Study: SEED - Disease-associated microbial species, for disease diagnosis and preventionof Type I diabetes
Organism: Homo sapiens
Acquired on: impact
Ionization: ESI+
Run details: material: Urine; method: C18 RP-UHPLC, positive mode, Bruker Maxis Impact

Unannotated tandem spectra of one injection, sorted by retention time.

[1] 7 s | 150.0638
	77.0391	24.2
	95.0497	32.5
	96.0540	4.6
	105.0350	100.0
	106.0367	20.2
	142.9846	6.0
	146.9943	4.6

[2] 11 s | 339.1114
	105.0342	16.0
	163.0762	13.4
	197.0139	3.5
	198.9928	4.4
	215.0248	5.7
	233.9664	3.9
	258.9635	13.4
	270.9216	4.5
	276.9735	3.5
	290.8990	6.8
	296.9200	3.8
	299.9024	3.9
	308.9064	12.1
	337.1050	100.0

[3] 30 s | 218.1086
	95.0483	14.6
	105.0339	68.9
	129.0236	13.4
	147.0333	32.2
	155.0005	19.0
	156.1360	16.4
	160.9912	16.4
	165.0430	18.6
	173.0129	38.1
	179.0003	16.3
	191.0229	40.5
	197.0139	62.5
	215.0226	100.0
	218.1098	35.8

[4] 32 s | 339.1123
	105.0337	11.3
	138.0555	3.3
	163.0759	6.2
	173.0113	6.0
	177.0339	5.2
	191.0226	4.0
	197.0152	4.8
	197.0773	4.6
	201.0477	4.0
	215.0253	5.7
	219.0539	4.3
	258.9682	7.0
	337.1069	100.0
	339.1122	4.0

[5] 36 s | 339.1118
	105.0349	10.6
	157.0824	5.0
	163.0761	9.9
	189.0476	4.5
	191.0584	3.8
	215.0230	4.6
	215.0602	3.4
	219.0579	6.3
	233.0746	5.0
	258.9619	11.5
	259.9597	4.9
	267.0538	3.6
	337.1049	100.0
	339.1161	7.0

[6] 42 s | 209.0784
	77.0385	7.6
	95.0495	9.9
	105.0342	100.0
	138.9651	10.1
	145.0177	6.0
	149.0596	36.6
	156.9760	13.6
	158.9930	8.9
	164.1086	6.7
	174.9858	39.4
	176.9791	5.3
	184.9689	18.0
	187.0309	6.2
	205.0391	6.1

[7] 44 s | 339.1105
	105.0344	15.6
	157.0845	44.7
	163.0763	12.4
	187.0293	7.1
	189.0443	7.1
	191.0576	6.9
	205.0427	5.9
	209.0728	6.4
	219.0545	11.9
	231.0533	5.1
	233.0715	6.4
	237.0635	11.2
	257.0328	5.1
	337.1064	100.0

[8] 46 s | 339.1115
	105.0339	7.8
	157.0842	42.6
	163.0752	8.9
	181.0550	4.6
	189.0460	4.2
	207.0611	13.5
	215.0237	8.2
	219.0560	6.5
	239.0258	4.2
	258.9626	7.0
	276.9748	4.9
	308.9115	4.9
	337.1059	100.0
	339.1143	4.4

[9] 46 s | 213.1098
	77.0392	6.6
	84.9604	13.2
	95.0496	6.0
	105.0342	100.0
	106.0391	7.6
	149.0614	37.5
	150.0631	8.9
	151.0431	9.5
	153.0238	6.0
	159.0331	6.0
	165.0528	6.0
	174.9838	6.8
	189.0419	8.7
	197.0145	6.0

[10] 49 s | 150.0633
	77.0388	30.6
	95.0494	20.0
	105.0351	100.0
	106.0418	4.2
	139.0302	4.1

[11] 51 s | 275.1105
	105.0353	10.1
	189.0445	13.0
	197.0108	5.0
	198.9309	7.0
	203.0600	5.5
	205.0383	9.7
	207.0549	10.3
	215.0216	6.5
	216.9418	17.1
	234.9532	100.0
	235.9507	9.6
	252.9632	26.3
	259.1160	9.7
	275.1119	16.8

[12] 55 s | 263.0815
	171.0866	6.1
	180.0916	4.0
	199.0639	6.3
	217.0757	10.1
	235.0888	3.3
	261.1321	100.0

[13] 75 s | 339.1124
	105.0346	9.8
	139.0391	11.1
	163.0749	7.3
	181.0857	14.0
	183.0998	10.9
	198.9988	4.8
	203.0611	4.1
	227.0216	3.9
	247.0501	4.0
	258.9618	11.8
	276.9748	4.5
	337.1069	100.0
	337.2012	3.5
	339.1155	5.0

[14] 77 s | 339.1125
	105.0344	9.9
	139.0411	7.6
	163.0766	8.3
	181.0850	8.8
	183.0993	14.9
	198.9969	4.9
	203.0579	4.7
	215.0214	4.2
	233.9677	3.7
	247.0520	4.7
	258.9650	6.6
	276.9761	4.0
	337.1064	100.0
	339.1111	7.1

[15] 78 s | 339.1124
	105.0325	8.6
	123.0430	7.4
	139.0404	7.7
	163.0750	8.0
	181.0847	10.8
	183.1020	15.9
	197.0133	4.5
	217.0755	5.6
	258.9638	10.5
	276.9770	5.4
	308.9064	6.3
	313.9265	4.8
	337.1070	100.0
	339.1164	6.4

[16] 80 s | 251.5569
	105.0324	8.7
	110.9759	7.3
	116.9861	7.4
	123.0445	7.6
	139.0396	24.5
	178.0873	8.3
	197.0128	8.7
	198.9306	9.3
	203.0614	6.7
	209.0113	5.9
	215.0205	6.1
	216.9420	11.8
	227.0220	8.6
	234.9537	100.0

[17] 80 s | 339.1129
	105.0339	16.2
	123.0437	3.8
	139.0424	9.8
	163.0768	7.3
	181.0829	7.1
	183.1006	7.8
	197.0120	4.8
	203.0689	3.8
	229.0412	4.5
	247.0492	5.6
	258.9648	11.8
	308.9079	4.1
	337.1060	100.0
	339.1172	4.3

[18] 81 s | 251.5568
	110.9770	6.0
	139.0388	22.7
	167.0369	7.6
	184.0049	6.7
	185.0491	6.1
	197.0139	8.3
	198.9320	10.2
	203.0576	8.4
	215.0250	9.3
	216.9421	15.5
	227.0231	15.1
	234.9520	100.0
	235.9527	13.3
	245.0338	6.9

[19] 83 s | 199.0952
	95.0484	9.1
	105.0370	13.6
	106.9921	11.3
	125.0002	10.9
	127.0085	5.3
	133.0316	8.0
	138.9649	19.3
	140.9600	7.9
	156.9745	31.3
	158.9704	20.7
	174.9839	100.0
	176.9812	63.6
	192.9944	6.8
	194.9921	29.5

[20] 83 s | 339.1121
	105.0346	6.8
	139.0379	9.3
	163.0750	8.0
	178.9998	4.8
	181.0896	4.8
	183.0997	10.2
	197.0173	4.9
	198.9979	4.8
	215.0245	5.7
	258.9654	12.4
	308.9069	6.7
	337.0533	4.6
	337.1060	100.0
	339.1142	8.7

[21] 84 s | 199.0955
	95.0512	5.9
	105.0408	9.8
	120.9555	6.2
	125.0023	7.8
	138.9651	17.9
	140.9606	12.9
	156.9747	45.6
	158.9724	23.1
	174.9844	100.0
	175.9845	8.4
	176.9812	59.8
	192.9900	8.1
	194.9935	18.9
	197.0115	11.2

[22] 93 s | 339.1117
	98.9749	3.6
	105.0353	13.2
	139.0411	9.3
	163.0752	8.2
	174.0279	4.0
	183.0317	3.4
	197.0154	3.4
	198.9999	4.0
	215.0265	4.9
	258.9639	7.9
	276.9749	3.3
	303.0498	8.1
	321.0619	4.0
	337.1058	100.0

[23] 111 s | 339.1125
	105.0350	16.8
	163.0768	15.4
	169.0530	3.6
	197.0181	3.6
	215.0217	4.7
	235.0501	4.9
	258.9647	9.8
	261.0343	4.8
	262.0317	3.9
	277.0351	5.7
	305.0301	7.1
	308.9081	3.8
	337.1065	100.0
	337.2070	3.7

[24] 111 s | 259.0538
	105.0340	19.7
	197.0130	11.3
	198.9973	11.9
	199.0285	18.9
	215.0245	15.3
	216.9417	18.9
	217.0399	44.1
	230.9321	12.9
	234.9540	100.0
	235.0524	22.2
	235.9516	13.4
	236.9518	15.6
	248.9401	13.3
	252.9621	32.5

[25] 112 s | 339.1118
	105.0332	12.4
	163.0766	11.2
	181.0514	4.8
	197.0128	3.9
	215.0277	4.0
	252.9133	3.6
	258.9642	7.6
	261.0306	5.8
	267.0557	3.8
	305.0323	6.0
	308.9097	3.5
	313.9304	3.4
	337.1064	100.0
	339.1119	5.1

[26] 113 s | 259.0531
	84.9616	8.2
	105.0340	10.5
	197.0146	10.6
	198.9331	7.8
	199.0282	21.5
	212.9211	12.1
	216.9429	21.0
	217.0382	42.3
	234.9537	100.0
	235.0487	15.0
	235.9572	10.7
	248.9394	15.8
	252.9602	32.0
	254.9571	9.8

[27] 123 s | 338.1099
	137.0628	17.6
	165.0480	13.2
	179.0008	14.2
	198.9969	13.2
	215.0234	25.4
	217.0304	13.5
	258.9644	27.1
	275.0455	16.7
	276.9108	11.8
	294.9202	57.0
	312.9286	30.6
	338.1105	100.0

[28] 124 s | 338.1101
	105.0330	26.4
	137.0616	22.2
	178.9994	19.1
	197.0130	29.8
	198.9954	22.7
	203.0627	15.5
	215.0244	40.3
	217.0451	17.4
	258.9593	21.2
	294.9200	39.3
	295.8972	14.5
	308.9099	20.9
	312.9311	26.4
	338.1096	100.0

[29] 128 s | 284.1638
	105.0331	15.9
	114.0668	100.0
	173.0511	13.7
	177.1418	16.6
	199.0305	24.8
	215.0234	12.7
	217.0397	44.6
	219.1536	17.1
	235.0524	43.8
	237.1629	18.7
	249.0363	16.0
	249.1591	23.8
	267.0485	21.2
	267.1727	24.7

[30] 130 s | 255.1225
	98.9865	3.4
	105.0349	10.2
	174.9847	8.4
	179.0025	3.9
	197.0168	3.5
	198.9330	8.7
	215.0276	4.5
	216.9429	19.3
	230.9331	6.1
	234.9531	100.0
	235.9522	8.6
	236.9484	5.1
	248.9441	3.6
	252.9631	32.3

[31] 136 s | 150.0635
	77.0386	17.6
	89.0381	4.9
	95.0500	30.7
	105.0353	100.0
	106.0453	7.6
	117.0605	5.2
	127.0002	6.6
	134.9408	6.2
	135.0096	4.9
	139.0329	6.6

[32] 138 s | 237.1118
	98.9753	6.3
	105.0332	26.0
	124.0762	7.2
	153.0200	9.1
	163.0764	6.7
	174.9861	7.6
	179.0017	8.6
	197.0112	11.4
	198.9302	17.2
	215.0257	13.3
	216.9424	19.2
	217.0732	5.9
	219.0777	7.7
	234.9535	100.0

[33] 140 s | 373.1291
	105.0367	14.2
	149.0607	100.0
	150.0659	7.3
	173.0813	4.6
	181.0509	8.0
	183.0350	7.2
	201.0421	6.1
	217.0822	5.3
	219.0533	8.2
	261.0646	9.4
	336.8786	4.4
	354.8857	13.4
	356.8828	4.9
	371.2146	4.7

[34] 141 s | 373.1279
	105.0336	21.5
	149.0610	100.0
	153.0561	5.8
	168.1110	4.6
	181.0508	8.0
	183.0297	5.3
	185.0787	4.8
	201.0439	11.1
	213.0730	6.9
	219.0546	7.9
	261.0660	9.5
	354.8832	15.0
	355.8905	6.8

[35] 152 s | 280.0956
	92.0501	36.7
	108.0451	61.8
	110.0599	6.9
	122.0722	8.9
	124.0880	100.0
	125.0899	7.4
	153.0558	4.8
	156.0131	47.4
	157.0157	5.0
	185.0826	5.2
	186.0355	16.3
	204.0457	63.2
	205.0484	5.5
	213.1151	19.9

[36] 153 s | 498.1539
	133.0504	10.3
	153.0555	18.3
	185.0828	100.0
	241.1430	16.3
	251.1253	33.0
	281.1053	11.3
	283.1158	10.5
	283.1545	30.1
	301.0704	15.3
	317.0858	10.5
	337.1068	26.6
	375.2024	11.2
	495.1524	53.3
	496.1593	15.4

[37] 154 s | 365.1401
	163.0776	4.0
	204.0453	3.6
	217.0757	6.9
	225.0424	4.5
	257.0742	5.0
	277.0999	4.0
	303.1155	3.8
	305.1598	28.5
	307.0481	4.6
	335.0534	9.0
	347.1728	16.2
	353.0632	8.8
	363.1646	100.0
	365.1400	43.6

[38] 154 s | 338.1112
	105.0340	29.6
	161.0621	19.3
	179.0061	19.3
	201.0475	20.7
	217.0767	25.3
	229.0781	20.4
	239.0634	22.9
	243.0550	19.4
	258.9652	36.3
	266.0359	28.7
	291.1411	26.1
	294.9203	40.8
	312.9351	32.5
	338.1109	100.0

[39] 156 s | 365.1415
	199.0682	3.2
	217.0748	5.6
	245.1082	3.7
	261.0683	3.6
	275.1192	3.7
	277.0975	3.5
	303.1178	4.8
	305.1615	26.6
	317.0356	3.2
	335.0489	7.4
	347.1697	7.6
	353.0602	9.5
	363.1653	100.0
	365.1439	41.4

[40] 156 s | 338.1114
	105.0329	23.1
	114.0668	27.5
	183.0809	40.0
	199.0004	18.3
	215.0266	30.7
	217.0785	29.5
	243.0536	28.3
	258.9611	20.3
	261.0694	29.9
	291.1360	21.2
	294.9233	22.2
	312.9330	23.8
	320.1601	17.5
	338.1108	100.0

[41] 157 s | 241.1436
	105.0354	27.6
	116.9853	8.7
	126.0561	26.5
	141.0250	9.1
	149.0709	8.7
	171.0347	9.0
	181.0542	11.4
	189.0445	14.9
	199.0664	28.7
	215.0226	8.2
	217.0762	51.4
	225.0493	17.4
	239.1280	9.1
	241.1440	100.0

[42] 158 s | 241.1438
	105.0340	37.7
	123.0831	11.8
	126.0564	22.0
	171.0366	11.9
	181.0562	15.3
	189.0434	14.8
	197.0505	11.3
	199.0661	46.3
	201.0438	13.0
	215.0230	11.5
	217.0767	58.6
	225.0469	16.3
	235.0872	12.6
	241.1433	100.0

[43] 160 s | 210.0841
	105.0341	41.9
	122.9726	6.8
	133.9805	12.4
	138.9665	10.9
	149.0612	18.3
	151.0639	100.0
	152.0665	7.7
	156.9763	17.5
	164.0743	10.1
	174.9868	45.6
	180.0462	7.8
	184.9704	20.0
	185.0527	6.8
	208.1343	48.7

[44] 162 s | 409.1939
	209.0817	2.7
	225.0443	3.2
	237.1133	3.2
	241.1421	3.3
	243.0577	6.8
	261.0682	6.2
	345.1924	2.3
	347.1697	4.9
	391.1975	73.9
	392.2011	17.9
	393.2025	3.9
	407.1913	34.5
	409.1983	100.0

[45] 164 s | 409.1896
	105.0361	1.7
	149.1037	1.8
	233.0718	3.7
	235.0934	1.5
	237.1113	2.1
	239.0858	1.7
	239.1258	1.9
	251.0882	1.7
	299.1240	1.6
	347.1685	2.5
	391.1976	35.3
	392.2038	8.8
	407.1922	25.2
	409.1917	100.0

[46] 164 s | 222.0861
	95.0583	9.0
	96.0697	31.1
	98.9770	5.3
	105.0332	5.4
	108.0442	7.1
	109.0755	14.7
	120.0850	5.3
	123.0917	4.8
	134.0978	5.9
	174.9888	7.6
	176.9800	6.5
	179.1564	44.3
	204.1405	17.6
	207.1514	100.0

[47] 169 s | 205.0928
	84.9600	28.3
	100.9914	46.3
	119.0028	52.8
	126.0466	26.4
	137.0138	37.5
	139.0537	42.0
	145.0200	46.3
	148.0582	25.0
	161.0674	74.2
	163.0296	100.0
	174.9887	14.4
	181.0411	75.4
	183.0795	36.0
	189.0457	34.0

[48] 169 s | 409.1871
	349.1883	23.5
	407.1210	3.2
	407.1926	100.0
	409.1882	35.7

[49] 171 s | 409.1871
	349.1877	27.8
	350.1900	3.8
	407.1925	100.0
	409.1896	8.6

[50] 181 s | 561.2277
	213.0465	15.6
	231.0568	53.1
	232.0605	4.1
	249.0679	95.3
	250.0717	7.7
	267.0797	3.0
	337.1084	9.7
	387.1371	100.0
	388.1399	18.5
	389.1466	4.9
	405.1458	4.2

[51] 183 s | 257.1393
	105.0350	27.2
	151.0223	13.0
	179.0034	11.6
	181.0549	17.8
	197.0158	14.6
	199.0668	42.2
	215.0270	28.8
	215.0602	15.3
	217.0773	100.0
	233.0728	11.1
	234.9534	16.3
	235.0885	67.9
	237.2006	12.6
	257.1382	16.1

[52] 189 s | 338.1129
	98.9759	57.2
	105.0344	49.7
	167.0741	89.5
	181.0516	98.5
	197.0137	56.0
	215.0233	75.2
	258.9699	49.7
	291.0486	47.9
	294.9242	62.0
	300.1892	79.0
	312.9315	54.5
	319.1519	48.8
	336.1633	55.4
	338.1120	100.0

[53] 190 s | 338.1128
	98.9772	28.3
	105.0355	39.2
	145.0503	34.6
	151.0765	29.3
	179.0059	30.4
	181.0514	28.3
	215.0214	31.0
	232.0746	43.4
	233.0740	26.2
	294.9245	28.3
	312.9309	37.6
	319.2059	26.0
	321.2238	27.3
	338.1140	100.0

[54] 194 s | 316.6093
	98.9763	8.5
	105.0351	35.1
	110.9767	5.0
	149.0619	100.0
	150.0657	10.5
	151.0431	5.2
	159.0837	6.2
	167.0719	8.9
	181.0525	10.2
	187.0778	4.6
	225.0840	4.4
	229.0786	6.3
	247.0896	11.2
	249.1166	10.9

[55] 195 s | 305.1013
	105.0346	15.0
	110.9771	17.2
	123.0855	12.7
	167.0716	13.7
	181.0511	57.5
	211.0694	15.2
	217.0791	18.6
	229.0772	35.5
	231.0948	34.7
	237.0323	15.5
	247.0896	100.0
	249.1124	16.9
	275.0857	16.8
	289.1458	31.8

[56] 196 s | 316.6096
	98.9766	17.1
	105.0348	40.3
	128.9876	8.9
	146.9983	7.6
	149.0621	100.0
	150.0668	12.8
	159.0832	7.2
	167.0728	16.5
	181.0536	18.2
	187.0777	10.3
	219.1048	8.2
	232.0291	6.8
	247.0876	8.4
	249.1163	17.1

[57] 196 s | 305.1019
	98.9768	15.0
	110.9771	14.9
	116.9882	12.2
	128.9872	11.7
	162.0951	13.6
	167.0715	20.0
	181.0520	100.0
	182.0553	24.8
	217.0777	11.0
	219.0208	15.9
	229.0768	12.3
	237.0320	11.1
	247.0894	24.7
	249.1192	15.2

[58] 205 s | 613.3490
	167.0737	4.8
	263.0845	4.4
	267.1613	37.4
	268.1634	16.0
	285.1360	10.5
	301.1031	5.8
	319.1116	15.3
	349.1693	5.1
	351.1828	12.2
	353.1976	5.2
	367.1794	9.0
	367.2128	8.6
	369.2297	6.9
	613.3492	100.0

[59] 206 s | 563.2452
	227.0636	3.7
	245.0738	13.6
	247.0988	3.5
	263.0849	23.4
	267.1609	4.0
	301.1009	39.4
	302.1045	5.8
	319.1117	100.0
	320.1146	14.3
	563.2456	5.8

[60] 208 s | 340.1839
	105.0352	100.0
	163.0784	90.7
	167.0754	35.7
	181.0489	34.8
	207.0604	27.0
	233.0760	32.7
	245.0713	34.1
	251.0874	40.4
	303.2133	27.6
	337.6782	76.8
	338.1149	54.0
	338.1721	63.3
	338.2068	26.6
	340.1860	57.6

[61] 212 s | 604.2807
	227.0633	8.8
	245.0740	30.5
	263.0847	63.2
	264.0880	5.9
	281.0954	4.1
	415.1706	100.0
	416.1738	19.5
	417.1751	4.3
	433.1809	5.1

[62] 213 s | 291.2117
	96.0457	4.1
	124.1140	5.0
	132.0828	22.5
	133.0896	5.3
	134.0986	12.3
	150.0928	3.9
	152.1097	26.6
	160.0787	32.5
	161.0815	3.8
	170.1204	100.0
	171.1239	8.0
	178.0892	78.8
	179.0926	7.1
	245.0757	4.3

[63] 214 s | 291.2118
	96.0453	4.5
	107.0510	4.7
	124.1145	8.0
	132.0831	27.0
	133.0902	5.9
	134.0981	13.2
	152.1096	27.0
	160.0785	36.1
	161.0806	4.2
	170.1206	100.0
	171.1241	7.8
	178.0893	78.2
	179.0934	6.5
	210.1520	3.6

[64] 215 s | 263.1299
	133.0318	32.0
	145.0685	21.3
	152.1331	28.0
	161.0629	66.7
	175.0308	19.5
	176.0851	68.2
	197.0159	29.7
	215.0262	19.7
	225.0107	45.8
	243.0229	57.0
	246.1450	20.5
	246.1930	25.9
	247.1896	29.7
	263.1317	100.0

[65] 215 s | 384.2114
	89.0612	11.6
	107.0507	8.3
	133.0875	8.2
	207.0569	8.3
	233.0759	4.9
	249.1063	4.7
	251.0859	8.9
	277.1003	6.2
	365.1986	6.6
	365.2495	5.1
	381.2016	14.3
	381.7039	18.8
	382.2044	10.3
	384.2116	100.0

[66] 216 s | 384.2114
	89.0620	7.0
	107.0511	26.4
	133.0897	8.9
	158.9983	8.3
	177.0114	7.0
	181.0513	11.9
	207.0572	7.4
	251.0857	9.2
	291.0971	7.3
	365.2013	12.5
	381.2371	11.8
	381.7026	14.9
	382.2016	22.0
	384.2118	100.0

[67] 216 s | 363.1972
	153.0566	1.5
	167.0731	3.1
	181.0537	2.6
	205.0669	1.6
	219.0799	2.3
	220.0884	1.9
	233.0962	11.5
	247.1113	4.6
	289.1603	2.6
	301.1039	1.6
	345.1868	34.0
	346.1906	6.9
	347.1978	2.9
	363.1976	100.0

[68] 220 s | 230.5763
	77.0395	8.7
	95.0507	10.4
	100.9927	3.8
	105.0360	73.8
	106.0396	7.1
	117.0036	3.8
	149.0627	24.1
	160.9945	20.2
	163.0309	8.0
	179.0055	45.8
	197.0164	73.6
	198.0190	6.7
	215.0271	100.0
	216.0310	10.0

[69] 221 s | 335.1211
	105.0354	87.0
	145.0201	9.3
	149.0627	19.4
	160.9945	11.2
	163.0311	20.7
	179.0053	24.7
	181.0421	14.5
	197.0163	41.9
	207.0582	15.3
	215.0270	57.2
	225.0689	9.9
	230.0750	100.0
	267.0593	36.1
	285.0703	50.7

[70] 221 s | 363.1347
	105.0358	100.0
	107.0520	58.8
	149.0632	29.2
	163.0307	26.2
	181.0435	21.5
	197.0161	56.0
	215.0283	65.6
	230.0730	28.5
	247.0689	23.0
	255.1136	23.8
	267.0607	36.5
	285.0708	70.8
	347.2036	27.6
	349.2020	30.1

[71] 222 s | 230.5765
	77.0400	7.8
	95.0507	12.0
	105.0359	72.8
	106.0392	7.7
	149.0627	23.6
	160.9944	18.3
	163.0313	8.2
	179.0056	47.3
	180.0095	4.1
	181.0421	4.9
	197.0165	75.4
	198.0191	6.2
	215.0272	100.0
	216.0305	9.2

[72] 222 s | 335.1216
	105.0355	82.2
	145.0201	8.6
	149.0628	19.2
	160.9944	11.0
	163.0313	20.3
	179.0053	23.6
	181.0420	13.5
	197.0163	39.3
	207.0585	15.1
	215.0273	55.6
	225.0694	9.4
	230.0751	100.0
	267.0596	36.2
	285.0703	46.7

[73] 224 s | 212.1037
	77.0401	6.4
	95.0508	10.4
	105.0356	100.0
	106.0387	10.6
	149.0628	42.7
	150.0657	5.5

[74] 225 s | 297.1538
	105.0362	20.5
	107.0507	40.2
	131.0510	48.0
	132.0585	41.6
	133.0669	55.4
	179.0059	34.2
	197.0159	64.9
	199.0780	45.4
	211.0792	51.8
	215.0267	100.0
	229.0802	18.0
	237.0950	33.5
	247.0899	25.8
	279.1430	16.7

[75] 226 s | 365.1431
	105.0351	15.3
	181.0531	10.2
	215.0272	14.7
	223.1010	9.7
	247.0901	12.8
	251.1305	37.3
	301.0980	12.4
	319.0888	10.7
	347.1928	14.0
	349.2058	100.0
	350.2058	12.5
	363.1501	14.6
	363.1856	48.9
	365.1460	72.3

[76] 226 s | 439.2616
	133.0865	4.9
	181.0532	8.7
	231.1021	19.4
	233.0829	92.1
	234.0857	6.9
	247.0889	9.1
	257.1101	6.2
	283.0900	9.5
	285.1249	5.0
	301.1013	40.2
	319.1099	9.0
	419.2542	4.8
	436.2473	5.5
	437.2590	100.0

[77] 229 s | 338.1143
	105.0346	17.9
	197.0164	33.3
	215.0269	50.9
	221.0835	100.0
	222.0874	15.8
	235.0947	16.9
	257.0723	15.0
	263.0916	16.5
	293.1611	25.1
	318.2164	19.6
	321.2234	32.4
	335.1892	35.2
	336.1933	90.2
	338.1169	40.2

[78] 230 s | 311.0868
	92.0512	23.0
	108.0463	41.9
	127.0523	4.1
	141.0564	4.1
	154.0641	12.6
	155.0716	8.8
	156.0146	43.6
	156.0800	100.0
	157.0831	6.5
	173.0618	9.5
	218.0277	7.7
	230.0844	5.1
	245.1083	13.2
	311.0870	17.6

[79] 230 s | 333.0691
	105.0352	47.9
	137.0618	15.6
	149.0628	100.0
	150.0661	15.5
	179.0037	11.3
	191.0640	16.0
	197.0162	19.0
	209.0738	26.2
	211.0786	12.1
	215.0272	28.5
	235.0991	15.7
	331.1562	16.0
	331.2146	13.4
	333.0687	87.1

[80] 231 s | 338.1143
	105.0361	7.7
	179.0050	12.8
	197.0163	22.5
	215.0250	22.8
	221.0832	22.2
	237.1647	11.0
	285.0704	7.9
	293.1653	12.1
	293.2265	8.5
	311.0841	7.6
	321.2206	15.7
	335.1895	41.4
	336.1921	100.0
	338.1160	25.5

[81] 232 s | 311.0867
	92.0511	23.3
	108.0461	39.1
	110.0618	3.5
	141.0560	4.5
	154.0642	11.4
	155.0717	8.4
	156.0145	41.1
	156.0799	100.0
	157.0823	5.9
	173.0611	9.3
	218.0269	8.1
	230.0841	5.3
	245.1084	13.1
	311.0868	18.6

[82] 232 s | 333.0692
	105.0358	41.8
	107.0509	9.6
	149.0627	100.0
	150.0663	12.2
	179.0037	12.1
	191.0648	24.1
	197.0167	14.1
	209.0734	43.8
	211.0802	11.7
	215.0251	28.8
	251.0944	10.4
	267.1606	11.1
	331.1586	19.1
	333.0700	93.0

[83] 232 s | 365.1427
	179.0040	15.2
	197.0172	21.3
	215.0262	24.4
	233.1168	13.0
	251.1300	97.4
	252.1335	10.8
	265.1440	11.0
	291.1609	11.2
	293.1386	12.0
	309.1741	12.2
	349.2042	61.9
	350.2079	11.2
	363.1854	32.7
	365.1431	100.0

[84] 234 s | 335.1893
	105.0367	1.5
	107.0498	0.9
	149.0625	2.6
	150.0649	1.5
	179.0057	1.6
	181.0543	1.2
	197.0152	2.4
	209.0723	1.1
	211.0778	1.3
	215.0258	2.3
	333.0689	2.2
	333.1367	0.9
	333.1740	3.7
	335.1893	100.0

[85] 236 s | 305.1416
	105.0346	4.5
	136.0803	5.0
	179.0047	8.6
	179.1364	5.1
	197.0144	12.7
	215.0255	21.6
	217.0784	9.8
	262.1861	5.5
	277.1037	4.4
	287.1792	5.5
	288.2018	10.1
	303.1693	5.9
	303.2055	4.7
	305.1416	100.0

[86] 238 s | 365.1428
	149.0626	7.6
	243.0969	7.3
	251.1296	6.7
	259.0914	6.7
	273.1072	8.3
	299.0863	20.2
	309.1699	6.5
	317.0948	21.3
	347.1898	10.1
	349.2039	24.4
	349.2541	11.8
	363.1875	41.4
	363.2205	100.0
	365.1458	57.8

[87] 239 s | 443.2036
	177.0584	7.3
	233.0841	58.8
	237.1149	35.2
	241.0796	24.3
	243.0952	7.2
	259.0903	80.0
	260.0963	8.8
	261.1075	12.2
	277.1014	100.0
	278.1038	13.9
	295.1131	9.2
	441.2136	9.7
	441.2498	15.4
	441.3044	13.4

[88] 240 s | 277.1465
	105.0367	27.5
	123.0827	15.9
	151.0760	19.4
	185.0523	15.2
	216.9449	30.9
	229.0781	18.7
	234.9554	100.0
	247.0919	22.4
	252.9686	36.6
	259.0908	14.2
	261.1048	23.5
	261.2011	14.9
	263.2147	15.8
	277.1475	92.6

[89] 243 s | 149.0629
	77.0403	31.4
	95.0509	28.8
	105.0375	100.0
	106.0413	4.3
	149.0638	14.7

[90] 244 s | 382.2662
	107.0509	6.9
	123.0442	7.8
	167.0724	4.8
	217.0801	5.8
	220.1015	12.3
	261.1265	8.5
	262.2230	4.5
	290.2173	53.7
	291.2209	10.6
	308.2291	11.5
	379.2169	11.2
	380.1860	3.8
	380.2228	12.1
	382.2664	100.0

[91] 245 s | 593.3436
	343.1721	100.0
	344.1790	80.3
	345.1836	21.5
	466.2420	5.5
	467.2502	5.1
	468.2582	16.8
	469.2642	14.4
	470.2723	14.3
	471.2755	3.2
	591.3280	15.6
	593.3439	26.6
